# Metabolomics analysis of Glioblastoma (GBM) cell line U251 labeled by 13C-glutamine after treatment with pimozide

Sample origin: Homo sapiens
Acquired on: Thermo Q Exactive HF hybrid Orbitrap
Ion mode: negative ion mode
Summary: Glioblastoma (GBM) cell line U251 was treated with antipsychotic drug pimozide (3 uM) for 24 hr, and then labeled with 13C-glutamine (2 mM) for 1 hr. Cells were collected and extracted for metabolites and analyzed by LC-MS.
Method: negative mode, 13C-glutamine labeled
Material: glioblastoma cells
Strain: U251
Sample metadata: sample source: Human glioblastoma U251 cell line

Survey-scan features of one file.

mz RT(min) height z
127.051 1.03 9.1e6 -
160.842 1.04 3.4e8 -
162.839 1.04 3.1e8 -
164.836 1.04 9.7e7 -
158.847 1.04 2.0e7 -
96.922 1.04 1.3e7 -
166.833 1.04 1.0e7 1
161.842 1.04 7.8e6 -
163.839 1.04 6.5e6 -
102.957 1.04 3.9e6 -
165.836 1.04 2.4e6 -
193.815 1.04 1.2e6 -
152.884 1.04 1.0e7 -
150.887 1.04 9.9e6 -
210.842 1.04 5.1e6 -
208.845 1.04 4.1e6 -
154.881 1.04 3.4e6 -
342.733 1.04 2.3e6 -
344.730 1.04 1.7e6 -
168.858 1.04 1.7e6 -
187.861 1.04 1.6e6 -
224.819 1.04 1.5e6 -
220.797 1.04 1.2e6 -
92.928 1.04 1.2e8 -
94.925 1.04 8.1e7 -
203.020 1.04 1.1e7 -
268.800 1.04 1.1e7 -
110.899 1.04 8.9e6 -
284.774 1.04 7.2e6 -
260.979 1.04 7.1e6 1
270.797 1.04 7.0e6 -
266.803 1.04 6.6e6 -
286.772 1.04 4.5e6 -
282.777 1.04 4.1e6 -
205.017 1.04 3.6e6 -
320.934 1.04 3.3e6 -
318.937 1.04 3.3e6 -
270.845 1.04 2.8e6 -
326.759 1.04 2.7e6 -
212.839 1.04 2.5e6 -
226.816 1.04 2.2e6 -
272.794 1.04 2.2e6 -
328.756 1.04 1.9e6 -
276.953 1.04 1.9e6 -
300.749 1.04 1.8e6 -
288.769 1.04 1.8e6 -
328.804 1.04 1.8e6 -
334.912 1.04 1.6e6 -
302.746 1.04 1.4e6 -
324.762 1.04 1.4e6 -
278.950 1.04 1.3e6 -
108.902 1.04 1.2e7 -
134.865 1.04 9.6e6 -
132.868 1.04 9.3e6 -
136.863 1.04 3.4e6 -
330.801 1.04 2.0e6 -
112.896 1.04 1.8e6 -
346.775 1.04 1.7e6 -
336.908 1.04 1.6e6 -
166.860 1.04 1.5e6 -
344.778 1.04 1.2e6 -
272.842 1.04 2.5e6 -
181.966 1.04 2.3e6 -
218.994 1.04 1.6e6 -
288.816 1.04 1.5e6 -
243.923 1.04 1.4e6 -
145.062 1.05 9.1e7 1
215.033 1.05 1.9e7 1
156.925 1.05 5.7e6 -
176.010 1.05 5.3e6 -
212.887 1.05 4.6e6 -
80.975 1.05 3.0e6 -
214.884 1.05 3.0e6 -
154.062 1.05 2.7e6 -
191.986 1.05 1.9e6 -
178.007 1.05 1.7e6 -
286.819 1.05 1.6e6 -
211.971 1.05 1.6e6 -
265.020 1.05 1.4e6 -
136.918 1.05 1.3e6 -
214.049 1.05 1.2e6 -
154.928 1.05 1.7e7 -
181.039 1.05 5.0e6 1
189.989 1.05 4.4e6 -
170.902 1.05 2.1e6 -
218.035 1.05 1.9e6 -
350.032 1.05 1.6e6 -
168.043 1.05 1.5e6 -
274.887 1.05 1.3e6 -
173.104 1.05 1.3e6 -
118.051 1.05 3.8e7 1
104.035 1.05 2.3e6 -
154.028 1.05 1.5e6 -
251.989 1.05 1.3e6 -
96.969 1.05 4.1e7 -
132.030 1.05 2.6e7 1
132.946 1.05 1.3e7 -
292.072 1.05 8.2e6 1
134.943 1.05 4.5e6 -
242.080 1.05 3.0e6 -
216.929 1.05 2.0e6 -
354.072 1.05 1.5e6 -
283.945 1.06 2.4e6 -
345.945 1.06 1.2e6 -
241.960 1.06 3.8e6 -
261.962 1.06 1.7e6 -
285.942 1.06 1.5e6 -
299.919 1.06 1.3e6 -
227.983 1.06 3.9e6 -
323.963 1.06 1.2e6 -
225.986 1.06 1.2e7 -
219.978 1.06 6.5e6 1
275.124 1.06 6.2e6 1
168.028 1.06 4.9e6 -
165.040 1.06 4.1e6 -
287.987 1.06 3.5e6 -
403.148 1.06 2.4e6 -
301.065 1.06 1.8e6 -
222.842 1.06 1.5e6 -
271.918 1.06 1.4e6 -
263.960 1.06 1.3e6 -
204.004 1.07 5.5e7 1
337.063 1.07 7.1e6 -
331.055 1.07 3.1e6 -
363.981 1.07 1.8e6 -
359.044 1.07 1.7e6 -
297.107 1.07 1.3e6 -
267.008 1.07 1.2e6 -
235.941 1.07 2.9e6 -
146.046 1.07 7.8e8 1
128.035 1.07 6.5e7 1
315.081 1.07 1.8e7 1
353.037 1.07 2.3e6 -
457.021 1.07 1.5e6 -
102.056 1.07 5.6e7 1
147.043 1.07 2.7e6 -
435.039 1.07 2.3e6 -
385.963 1.07 1.8e6 -
168.981 1.08 1.7e6 -
266.005 1.08 1.9e7 -
244.022 1.08 1.3e7 -
124.007 1.08 8.8e6 -
189.052 1.08 4.5e6 -
152.996 1.08 3.9e6 -
281.978 1.08 2.8e6 -
217.048 1.08 2.4e6 -
245.043 1.08 2.3e6 -
293.042 1.08 1.4e6 -
196.976 1.08 9.3e6 -
94.981 1.08 4.0e6 -
271.999 1.08 2.7e6 -
138.971 1.08 1.1e7 -
61.988 1.08 1.4e7 -
379.063 1.08 3.5e6 1
154.966 1.08 1.3e6 -
195.051 1.09 2.3e7 1
329.987 1.09 2.0e6 -
82.972 1.09 1.5e6 -
78.959 1.09 5.8e6 -
176.936 1.09 2.5e6 -
192.018 1.09 1.3e6 -
135.030 1.10 2.3e7 1
210.028 1.10 1.6e7 1
308.006 1.10 1.7e6 -
275.017 1.10 1.6e6 -
226.987 1.10 1.4e6 -
267.987 1.10 1.2e6 -
182.997 1.10 7.3e6 -
164.038 1.11 3.3e6 -
166.975 1.11 5.3e6 1
184.986 1.11 3.3e6 -
82.954 1.12 7.8e6 -
84.951 1.12 2.9e6 -
229.046 1.12 1.2e6 -
247.057 1.13 4.7e6 1
481.976 1.13 5.4e6 -
212.023 1.13 3.9e6 -
289.115 1.13 1.2e6 -
187.861 1.14 1.4e6 -
256.059 1.15 3.9e6 1
149.009 1.16 1.8e6 -
579.026 1.17 7.4e6 1
152.986 1.18 1.2e7 1
565.047 1.18 2.3e7 1
308.098 1.18 6.2e6 1
402.994 1.18 4.3e6 1
587.029 1.18 2.8e6 1
402.010 1.19 3.4e6 -
338.988 1.19 2.9e6 -
168.991 1.19 5.8e6 1
195.811 1.20 4.9e7 1
199.805 1.20 2.8e7 -
201.802 1.20 6.0e6 -
193.815 1.20 2.9e6 -
154.919 1.20 2.1e6 -
198.808 1.20 1.3e6 -
102.957 1.21 2.4e6 -
197.808 1.21 6.0e7 -
127.051 1.22 1.4e6 -
445.052 1.22 1.9e6 1
205.840 1.23 1.6e6 -
261.072 1.23 1.4e6 -
207.837 1.23 1.5e6 -
190.928 1.23 1.2e6 -
105.019 1.24 1.8e6 -
293.981 1.24 1.6e6 1
271.999 1.25 1.5e7 1
256.059 1.25 5.5e6 1
233.078 1.25 1.5e6 1
355.067 1.25 1.2e6 1
130.062 1.25 2.4e7 1
166.039 1.25 7.9e6 1
297.108 1.25 3.4e6 1
88.040 1.25 1.8e7 1
75.009 1.25 6.1e6 1
188.021 1.25 2.9e6 1
198.049 1.26 2.1e6 1
114.056 1.26 3.1e6 1
287.052 1.26 2.5e6 -
219.098 1.27 1.3e6 1
203.067 1.28 5.9e6 1
196.976 1.29 4.0e6 -
160.062 1.30 3.1e7 1
606.073 1.31 1.4e8 1
628.056 1.31 6.4e6 1
633.033 1.31 1.3e6 1
192.033 1.31 2.3e6 -
176.056 1.31 1.5e6 1
186.088 1.31 1.2e6 -
132.012 1.32 1.8e6 -
171.043 1.32 1.5e6 1
274.104 1.32 6.2e6 1
160.842 1.33 1.6e7 -
162.839 1.33 1.5e7 1
197.808 1.33 2.3e6 1
195.811 1.33 1.8e6 -
210.992 1.34 2.4e7 1
153.982 1.34 2.3e6 -
192.051 1.34 2.1e6 1
182.997 1.34 2.0e6 1
96.960 1.35 2.6e7 -
162.041 1.35 9.3e6 1
236.023 1.35 4.6e6 -
481.976 1.35 3.1e6 -
425.080 1.35 1.9e6 1
98.956 1.35 1.2e6 -
147.030 1.36 2.0e6 1
505.988 1.36 4.8e7 1
152.986 1.36 1.7e7 1
482.960 1.36 6.2e6 1
527.969 1.36 4.3e6 1
191.020 1.36 3.3e6 1
108.996 1.36 2.2e6 1
136.991 1.36 1.4e6 1
168.981 1.37 3.5e6 1
241.002 1.38 2.5e6 1
406.066 1.39 1.4e6 1
194.927 1.39 1.2e6 -
226.986 1.39 1.5e6 1
388.055 1.40 1.2e6 1
133.014 1.42 5.1e6 1
261.072 1.42 1.9e6 1
163.025 1.43 1.6e6 1
166.018 1.43 5.1e6 1
194.997 1.45 1.2e7 1
162.023 1.46 1.3e6 -
119.035 1.47 7.7e6 1
155.002 1.47 1.2e7 1
190.018 1.49 2.0e6 -
112.040 1.49 1.7e6 1
275.088 1.49 2.1e6 1
187.072 1.49 3.3e6 1
192.033 1.50 2.1e6 -
201.001 1.51 1.2e6 -
133.014 1.52 4.5e8 1
115.004 1.52 2.4e7 1
275.021 1.52 1.1e7 1
289.017 1.52 7.1e6 1
71.014 1.52 2.2e6 1
274.025 1.52 2.6e6 -
89.024 1.52 2.1e6 1
456.066 1.53 2.5e6 1
322.044 1.54 1.5e7 1
191.020 1.54 6.6e6 1
426.022 1.56 2.9e7 1
168.981 1.56 9.0e6 1
103.004 1.58 4.2e6 1
117.019 1.60 3.6e6 1
161.009 1.60 2.1e6 1
68.996 1.60 4.6e6 1
112.986 1.60 3.2e7 1
146.046 1.61 6.0e7 1
116.035 1.61 2.4e6 1
98.025 1.61 1.4e6 1
214.033 1.61 1.2e6 1
260.038 1.61 3.6e6 1
293.099 1.61 1.5e6 1
521.983 1.61 1.5e6 1
163.025 1.62 9.9e6 1
190.018 1.62 5.6e6 -
275.088 1.62 7.5e6 1
112.040 1.62 6.6e6 1
124.991 1.62 5.4e6 -
323.028 1.62 2.7e6 1
192.033 1.62 2.4e6 1
332.110 1.62 1.4e6 -
89.024 1.63 2.3e8 1
145.014 1.63 1.1e7 1
225.007 1.63 9.4e6 1
662.101 1.63 5.8e6 1
116.072 1.63 4.9e6 1
101.024 1.63 2.3e6 -
742.068 1.63 1.9e6 1
442.017 1.63 1.8e6 1
173.009 1.63 1.7e6 -
119.035 1.63 1.3e6 -
174.041 1.63 2.2e8 1
231.062 1.63 8.9e6 1
130.051 1.63 6.5e6 1
148.044 1.63 6.5e6 1
261.072 1.63 5.2e6 1
432.074 1.63 2.3e6 1
177.040 1.63 2.2e6 -
206.067 1.63 1.6e6 -
588.075 1.63 1.6e6 1
114.020 1.63 1.2e6 -
255.018 1.63 1.2e6 -
306.076 1.64 4.4e8 1
613.161 1.64 3.6e7 1
272.088 1.64 2.8e6 1
404.044 1.64 5.9e6 1
635.142 1.64 1.2e6 1
328.058 1.65 2.9e6 -
147.030 1.65 1.4e7 1
129.019 1.65 2.1e6 1
287.995 1.66 3.4e6 1
167.002 1.67 2.1e6 1
111.009 1.71 5.2e6 1
191.020 1.71 1.2e8 1
160.842 1.85 2.4e6 -
162.839 1.85 2.3e6 -
289.067 1.88 2.6e6 1
209.012 1.94 3.1e6 1
128.035 2.08 8.4e6 -
174.041 2.18 1.0e7 1
242.176 2.26 7.1e6 1
173.009 2.26 2.2e6 -
147.030 2.35 1.3e6 -
228.160 2.40 1.5e6 1
214.145 2.42 1.7e6 1
115.004 2.48 6.2e6 1
306.076 2.51 4.1e7 1
191.020 2.56 4.8e7 1
111.009 2.56 2.0e6 -
188.057 2.72 2.3e6 -
208.028 2.84 4.0e6 1
162.839 2.90 1.5e6 -
160.842 2.90 1.6e6 -
115.004 2.96 3.8e6 1
117.019 2.96 3.3e6 1
128.035 3.03 3.8e6 -
195.811 3.07 3.2e6 -
197.808 3.08 3.9e6 1
255.822 3.11 1.4e6 -
257.819 3.11 1.4e6 -
180.067 3.22 6.0e6 1
279.038 3.22 1.4e6 1
130.087 3.30 1.4e6 1
320.062 3.35 1.9e7 1
302.052 3.35 4.4e6 -
208.028 3.40 3.2e6 1
117.019 3.47 4.3e6 1
197.808 3.57 2.1e6 -
195.811 3.58 1.8e6 -
188.056 3.66 2.2e6 1
303.083 3.66 1.4e6 -
611.145 3.82 2.5e6 1
105.960 4.05 2.8e6 1
113.003 4.05 9.4e6 1
112.006 4.05 2.3e6 -
248.973 4.07 4.1e6 1
180.067 4.18 7.6e6 1
265.147 4.18 3.5e6 1
162.982 4.20 2.4e6 1
135.971 4.21 1.2e7 1
209.085 4.22 3.2e6 1
130.087 4.22 3.6e6 -
182.989 4.28 1.7e6 1
118.924 4.38 1.3e6 -
134.895 4.40 2.3e6 -
115.921 4.40 3.0e6 1
320.062 4.42 7.2e6 -
302.051 4.42 1.6e6 1
85.004 4.44 7.1e6 -
190.054 4.46 2.1e6 1
228.994 4.48 1.2e6 1
182.989 4.48 2.8e6 1
144.923 4.51 4.5e6 -
100.934 4.53 7.4e6 -
116.929 4.53 4.3e6 -
